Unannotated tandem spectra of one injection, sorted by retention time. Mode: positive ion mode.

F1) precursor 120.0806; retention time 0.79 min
120.0817/999|105.5335/106

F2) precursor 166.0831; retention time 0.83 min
166.0866/999|120.0808/515|131.0485/65|124.0884/45|103.0569/40|149.0615/29|121.0832/25|107.0467/23|84.9595/17|120.9514/6

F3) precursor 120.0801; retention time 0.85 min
120.0812/999|119.0906/209|120.0105/181|119.0698/61

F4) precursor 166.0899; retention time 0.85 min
120.0808/999|166.0866/956|121.0823/78|103.0554/56|124.0886/40|162.0135/29|108.0529/28|149.0537/25|125.9859/20

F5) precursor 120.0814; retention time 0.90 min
120.0806/999|103.0559/109

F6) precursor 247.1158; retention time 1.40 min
247.1196/999|202.8724/138|183.0422/128|219.9706/103|152.9656/82

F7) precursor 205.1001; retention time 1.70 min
188.0703/999|205.0966/321|146.0625/152|189.0763/120|144.0553/85|121.0103/72|170.0591/62|115.0432/45|159.0884/32|144.0790/28

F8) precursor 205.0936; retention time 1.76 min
188.0705/999|189.0748/214|147.0686/54|145.0857/46|146.0594/37|158.0049/37|144.0795/35|170.0592/28

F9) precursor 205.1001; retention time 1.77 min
188.0703/999|205.0975/298|189.0730/131|146.0619/91|170.0667/66|130.0694/43|147.0712/41|144.0798/38|159.0938/10

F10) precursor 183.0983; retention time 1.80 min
183.1008/999|159.9701/279|177.9802/160|131.9736/81|138.0357/56|160.9687/52|154.9595/49

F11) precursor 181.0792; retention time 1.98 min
181.0825/999|159.9696/302|138.9961/113

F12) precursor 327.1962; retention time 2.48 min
133.0807/999|177.1105/988|280.1627/627|102.9927/476|155.9830/383|325.1505/383|117.0859/372|325.2027/325|285.2657/163

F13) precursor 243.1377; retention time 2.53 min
243.1369/999|197.1291/704|132.1044/396|86.0970/188|135.1191/168|225.1196/161|141.0632/150|129.0949/127|218.0434/106|207.0796/70

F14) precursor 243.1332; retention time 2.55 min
243.1360/999|197.1283/401|198.1308/246|132.1010/195|207.1356/182|113.0687/165|241.1346/125|220.0547/123|101.0572/110|183.1074/104

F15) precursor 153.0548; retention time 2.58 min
153.0578/999|95.0481/142

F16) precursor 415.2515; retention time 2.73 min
371.2350/999|169.0415/807|221.1356/704|291.9408/679|372.2259/666|327.1987/640|373.1079/551|269.0920/525|406.1786/512|289.9308/500

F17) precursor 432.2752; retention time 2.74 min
415.2539/999|432.2782/616|89.0615/170|327.2065/157|416.2603/147|265.1393/131|414.8457/116|265.1690/106|212.0092/103|133.0855/98

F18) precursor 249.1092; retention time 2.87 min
249.1126/999|174.0598/119|187.0869/88|171.0417/80|209.0733/76|198.0627/75|189.0892/67|230.9380/67|117.0951/66|231.1029/66

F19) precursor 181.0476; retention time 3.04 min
181.0492/999|163.1331/149|165.1096/92|123.0782/91|153.0616/67|159.9686/55|153.0363/54|163.1115/49|125.0550/45

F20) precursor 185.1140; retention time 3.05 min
185.1139/999|163.1183/261|162.0107/82|181.1228/79|170.0483/68|124.0500/53|117.9757/25

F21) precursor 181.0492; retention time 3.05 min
181.0518/999|153.0533/134|123.0043/116|163.1069/114|125.0551/96|89.0588/71|85.0329/51|177.9824/45|168.9721/35

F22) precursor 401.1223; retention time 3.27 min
401.1221/999|233.0845/187|133.0847/157|99.0432/152|399.1358/152|217.0889/142|259.1097/133|255.1118/123|337.1046/121|359.0958/116

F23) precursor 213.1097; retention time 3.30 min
213.1088/999|167.0147/106|126.9836/56|101.0568/55|195.0990/38

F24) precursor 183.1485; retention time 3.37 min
183.1466/999|156.1401/753|157.1408/155|141.9522/84|159.9695/84|170.0251/74

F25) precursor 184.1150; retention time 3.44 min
184.1141/999|163.1111/248|161.1005/240|180.1093/150|156.1375/145|153.9602/127|95.0163/106|132.0554/94|100.0380/90|165.0952/85

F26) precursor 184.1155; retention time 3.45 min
184.1143/999|161.1008/741|179.1106/425|181.1279/307|143.0906/288|180.1178/198|93.0364/180|156.1372/175|113.0235/132|159.9729/130

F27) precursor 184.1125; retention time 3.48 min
184.1138/999|161.0993/488|181.1286/322|156.1423/273|97.9729/260|143.0856/193|85.0644/188|161.9715/186|181.0994/144|157.1339/117

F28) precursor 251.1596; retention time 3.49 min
251.1630/999|217.1631/146|247.0852/98|125.0978/92

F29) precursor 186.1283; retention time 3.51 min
163.1144/999|186.1308/997|181.1282/586|127.0938/181|93.0388/155|181.0101/142|153.9561/136|177.9783/136|95.0502/118|164.1156/98

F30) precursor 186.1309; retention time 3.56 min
163.1151/999|186.1315/587|181.1246/422|162.0031/128|145.1014/96|86.1014/80|180.0134/80|166.1185/79|103.0589/76|180.1179/59

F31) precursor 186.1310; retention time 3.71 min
163.1167/999|186.1293/775|181.1207/220|100.0577/67|75.0235/64|116.0668/46|121.0671/46

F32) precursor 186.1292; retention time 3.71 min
163.1139/999|186.1312/600|181.1237/534|145.1024/133|164.1221/69|170.0583/69|142.1199/58|119.9736/54|127.0932/51|77.0045/45

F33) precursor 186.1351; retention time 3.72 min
163.1156/999|181.1247/380|164.1253/95|117.9847/68|182.1162/51|145.0994/50|127.0951/50|127.0754/49|146.9605/49|163.9403/49

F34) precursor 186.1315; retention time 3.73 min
186.1311/999|163.1166/956|181.1270/739|145.1071/343|79.0191/251|149.0974/119|100.0835/107|182.1257/102|129.0720/100|95.0157/96

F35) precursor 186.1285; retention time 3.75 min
186.1311/999|163.1158/910|127.0935/354|99.0615/231|181.1310/175|143.0848/157|146.1073/155|128.0966/140|181.2078/130|145.0957/113

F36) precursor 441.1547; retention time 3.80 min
441.1562/999|439.2270/155|257.0631/118|395.1529/118|399.1170/115|179.0182/105|425.2460/99|439.2671/99|221.1124/97|358.8707/90

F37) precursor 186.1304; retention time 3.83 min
163.1149/999|186.1306/464|181.1227/202|127.0946/182|145.1045/82|182.1196/79|164.1184/76|146.1056/64|162.9660/48

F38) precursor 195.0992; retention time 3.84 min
195.1010/999|177.1280/93|149.0653/92

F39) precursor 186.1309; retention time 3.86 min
163.1131/999|186.1294/640|181.1250/147|164.1165/110|145.1030/88|127.0937/59|121.0714/49|139.1163/44|115.0677/38|146.9608/38

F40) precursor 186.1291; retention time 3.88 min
163.1130/999|186.1302/617|181.1237/578|145.1056/242|182.1280/155|159.0089/115|79.0241/105|146.1035/97|133.0986/96|103.0548/92

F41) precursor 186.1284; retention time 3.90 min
163.1143/999|186.1287/846|181.1243/361|127.0958/141|182.1308/121|145.1061/119|164.1124/109|168.1418/70|121.0726/62|123.1143/50

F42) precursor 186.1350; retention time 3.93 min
163.1121/999|145.1076/127|79.0229/122|112.0808/107|181.1223/103|127.0964/101|146.9970/95|113.0937/85|163.9689/82|164.1158/73

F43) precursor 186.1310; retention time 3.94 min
163.1156/999|186.1294/840|181.1234/234|164.1160/204|145.1044/102|127.0947/64|104.0535/58|107.0552/57|165.1046/57|169.1158/56

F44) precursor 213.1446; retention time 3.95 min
213.1448/999|155.1010/159|149.9367/144|193.9760/142|97.0622/135|195.0352/113

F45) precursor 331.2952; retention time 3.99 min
331.2961/999|212.2030/606|250.0359/262|189.0865/258|282.0640/258|158.0524/238|165.1080/231|329.1793/224|319.1469/214|280.1389/200

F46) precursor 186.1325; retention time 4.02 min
163.1129/999|186.1305/588|181.1248/357|164.1162/97|145.1036/71|146.1088/64|127.0985/57|168.1033/43|128.9467/41|101.0390/37

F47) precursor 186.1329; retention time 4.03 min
163.1141/999|186.1306/919|181.1270/271|145.1054/96|93.0330/85|164.1130/47|146.1029/45|127.0980/41|149.0965/40|107.0505/39

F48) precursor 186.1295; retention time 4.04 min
163.1131/999|186.1297/603|181.1254/333|145.0990/125|182.1288/97|164.1149/96|161.0981/74|127.0914/65|163.9412/52|99.0615/40

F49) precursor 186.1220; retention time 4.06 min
163.1138/999|181.1272/371|145.1024/173|164.1176/106|127.0936/79|79.0195/42|167.1504/38|180.9545/37|99.0604/36|182.1271/36

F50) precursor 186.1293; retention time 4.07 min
163.1133/999|186.1301/633|181.1253/428|145.1019/356|127.0938/223|164.1154/136|182.1267/99|183.1334/96|181.0176/70|109.1001/67

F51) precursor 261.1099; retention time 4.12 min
261.1121/999|120.0856/116|224.0313/100|145.0434/85|153.0845/80|241.1004/48

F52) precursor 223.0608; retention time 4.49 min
223.0623/999|215.0043/175|191.0004/144|207.0375/129|209.0107/100|208.0285/75|207.1417/72

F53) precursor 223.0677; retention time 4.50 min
209.0110/999|173.0015/686|202.1069/686|124.1224/495|199.9926/434|183.0594/391

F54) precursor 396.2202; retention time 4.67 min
396.2208/999|377.2677/88|371.1537/87|155.1106/85|319.0837/68|193.1287/67|208.8672/67|231.0668/66|355.1400/65|166.0898/59

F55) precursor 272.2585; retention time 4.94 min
272.2550/999|254.2453/243|104.0652/97|250.8950/77|231.1430/56|251.1536/45|212.1010/41|240.2390/39|237.1516/27|260.0259/26

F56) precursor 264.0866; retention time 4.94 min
225.0417/999|264.0872/589|223.0629/414|226.0459/190|227.0290/140|209.0125/118|219.0956/117|235.0849/113|190.9999/104|218.0846/99

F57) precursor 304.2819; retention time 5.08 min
304.2811/999|268.2671/230|286.2739/230|97.1021/175|177.0677/144|191.0347/124|243.1631/121|286.0349/116|269.2612/111|107.0696/101

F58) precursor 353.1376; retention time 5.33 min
353.1327/999|183.1785/221|299.2126/170|202.0149/168|184.1797/152|269.1132/138|237.1609/134|196.1443/124|219.1304/113|331.2961/113

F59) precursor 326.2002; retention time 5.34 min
268.2643/999|324.1663/554|247.1613/373|288.0980/362|187.0151/259|285.2702/186|97.0998/124|183.1324/93|305.2770/67|304.7655/62

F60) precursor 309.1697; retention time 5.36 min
183.1713/999|184.1740/221|95.0859/185|173.0911/157|185.1798/153|223.1381/143|193.1210/130|163.1003/118|267.1834/116|247.1747/108

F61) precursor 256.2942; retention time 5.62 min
240.2615/999|221.1828/868|81.0713/845|89.0597/845|143.1819/571|237.2180/428|197.0803/416

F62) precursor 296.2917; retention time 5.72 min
296.2955/999|237.1809/199|83.0859/175|194.9805/158|141.0865/150|239.0898/118|155.1067/111|236.2390/105|276.2694/96|101.0587/90

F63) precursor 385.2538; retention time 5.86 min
385.2561/999|327.0790/152|282.2849/37

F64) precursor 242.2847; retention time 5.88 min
242.2828/999|183.1043/152

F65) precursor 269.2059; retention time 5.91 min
269.2059/999|226.0695/92|251.1603/86|168.0345/70

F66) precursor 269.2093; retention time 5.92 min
250.2165/999|168.0416/535|228.2297/488|139.1074/131

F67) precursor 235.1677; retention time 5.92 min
235.1670/999|86.0969/232|162.2843/28

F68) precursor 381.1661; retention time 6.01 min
381.1679/999|356.7873/134|95.0804/102|151.1052/100|225.2504/88|227.2060/84|379.2490/80|298.0942/46|351.1763/42|183.8289/36

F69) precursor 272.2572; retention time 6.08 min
272.2545/999|270.3144/123|211.2026/110|95.0872/102|255.2409/60|235.2073/50|123.1159/48|109.1040/45|254.2481/32

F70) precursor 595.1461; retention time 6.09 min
577.1331/999|385.0912/254|578.1360/202|295.2395/147|321.2336/136|193.0449/133|593.4007/120|341.0683/117|252.1566/79|171.1777/77

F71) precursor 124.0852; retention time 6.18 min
124.0863/999|81.0696/118

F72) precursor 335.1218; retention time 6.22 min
333.3328/999|335.1251/146|91.0551/126|241.2716/90|240.2675/40|242.2779/21|92.0570/20|266.0219/20|93.0661/19|125.0349/16

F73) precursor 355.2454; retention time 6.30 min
355.2488/999|331.3004/415|353.3485/235|313.2904/199|309.3473/169|332.3126/120|95.0217/119|113.0753/115|131.0916/112|333.3011/103

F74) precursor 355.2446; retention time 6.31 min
355.2484/999|331.2991/347|353.3533/285|332.3048/112|313.2976/93|99.0626/82|303.2665/79|324.3194/76|349.3150/73|117.0722/71

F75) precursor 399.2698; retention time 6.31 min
399.2742/999|309.2818/189|155.0891/102|159.0652/87|168.0389/86|149.1359/80|296.2944/69|301.1397/66|397.2629/66|333.9918/63

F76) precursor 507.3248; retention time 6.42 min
507.3304/999|98.0685/68|243.1236/63|431.2620/63|107.0681/55|170.0879/53|332.1288/49|451.3826/49|177.1120/45|502.0034/45

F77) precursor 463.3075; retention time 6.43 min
463.3050/999|263.0750/93|433.1888/81|269.1956/74|254.9238/69|461.2237/64|199.0280/62|415.2004/62|455.2040/62|238.1031/61

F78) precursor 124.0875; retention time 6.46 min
124.0864/999|124.0345/284|124.1850/49

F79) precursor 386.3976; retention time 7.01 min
386.4033/999|368.3903/267|369.3878/177|196.1326/153|112.1230/139|95.0847/107|338.3775/97|349.2663/96|201.1542/92|267.2682/88

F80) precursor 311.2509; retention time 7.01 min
311.2552/999|135.0417/26|129.0909/25|152.9883/23|122.0712/22|309.1184/19|251.1403/17|268.1700/16|277.2458/10|309.7252/9

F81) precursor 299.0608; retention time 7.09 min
299.0619/999|281.0483/252|283.0291/167|266.9970/101|248.9884/100|282.0526/79|257.2565/75|207.0355/73|241.0316/70|265.0226/62

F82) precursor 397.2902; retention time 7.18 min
397.2924/999|179.0713/128|395.3245/92|265.2511/88|242.1855/80|255.1260/79|217.0905/73|223.0895/73|255.2022/71|185.1323/58

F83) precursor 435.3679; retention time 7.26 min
435.3734/999|239.1507/788|133.0846/420|89.0583/346|177.1115/326|178.1162/176|107.0675/149|195.1169/121|134.0910/100|221.1353/96

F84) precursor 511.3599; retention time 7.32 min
511.3602/999|321.2407/61|509.3651/51|133.0846/48|344.3240/47|149.1297/45|377.2125/44|177.1131/42|237.2169/39|188.1035/36

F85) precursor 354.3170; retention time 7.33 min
354.3188/999|331.3009/864|332.3037/321|349.3087/236|117.0723/167|313.2912/144|97.0459/81|100.0631/81|121.0600/79|113.0826/73

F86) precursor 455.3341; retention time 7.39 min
285.1269/999|436.3594/885|225.1486/842|124.0330/799|221.1353/771|256.0216/757|437.3777/642|440.3478/585|413.1894/542|325.2717/514

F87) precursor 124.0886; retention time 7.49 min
124.0865/999|124.0342/220|123.0929/114

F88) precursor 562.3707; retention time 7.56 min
562.3676/999|559.4198/824|560.4216/644|177.1122/261|221.1375/133|357.3287/113|551.3790/103|133.0845/101|232.1283/95|559.9003/87

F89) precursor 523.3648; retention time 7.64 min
523.3622/999|521.3431/205|211.0910/85|311.2950/85|168.0352/78|339.2946/76|267.1141/71|309.2696/66|118.0934/62|125.1309/61

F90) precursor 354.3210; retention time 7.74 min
354.3181/999|331.3033/922|332.3028/362|313.2928/276|349.3141/205|97.1031/77|333.3111/77|314.2905/74|95.0136/65|314.2621/63

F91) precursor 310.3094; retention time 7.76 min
310.3070/999|181.1613/269|199.1531/235|109.0963/182|173.1302/157|275.2725/144|276.2752/119|247.2437/106|212.8705/103

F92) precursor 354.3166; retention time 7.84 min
354.3201/999|331.3007/759|349.3101/197|332.3036/191|313.2927/136|99.0627/123|117.0708/112|333.3001/107|304.2744/64|349.3563/60

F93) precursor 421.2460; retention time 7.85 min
421.2487/999|196.9979/828|309.1215/647|177.1116/312|197.9986/235|149.0241/181|405.3689/174|339.2141/171|195.1235/151|419.2692/144

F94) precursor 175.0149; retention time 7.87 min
175.0144/999|74.9621/66|95.1425/40

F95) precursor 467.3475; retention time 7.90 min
243.1002/999|467.3434/859|355.2183/689|187.0334/533|249.1100/156|164.0845/154|188.0441/154|465.3394/151|98.9813/149|297.2572/130

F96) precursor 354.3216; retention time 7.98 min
354.3174/999|331.3015/784|313.2895/199|332.3080/147|131.0850/103|257.2329/101|333.3091/87|121.0661/74|97.0987/65|161.0927/63

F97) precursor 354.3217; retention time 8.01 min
331.3013/999|354.3182/944|332.3014/270|313.2902/253|314.2936/67|295.2872/59|135.0802/58|117.0749/57|294.2709/55|265.1381/51

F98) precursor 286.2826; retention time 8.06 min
286.2830/999|284.3225/691|177.1630/597|97.0635/489|227.0603/255|233.1218/241|258.0283/121

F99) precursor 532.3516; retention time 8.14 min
532.3548/999|117.0910/662|177.1139/370|173.1536/311|333.1895/277|341.3367/226|530.3842/217|221.1363/213|525.2782/208|421.2311/189

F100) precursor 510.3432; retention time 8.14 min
510.3435/999|499.3469/238|133.0835/231|89.0604/218|177.1140/201|377.2152/158|499.8557/124|500.3623/114|341.3442/113|289.1551/102

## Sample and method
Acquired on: maXis
Run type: blank
Title: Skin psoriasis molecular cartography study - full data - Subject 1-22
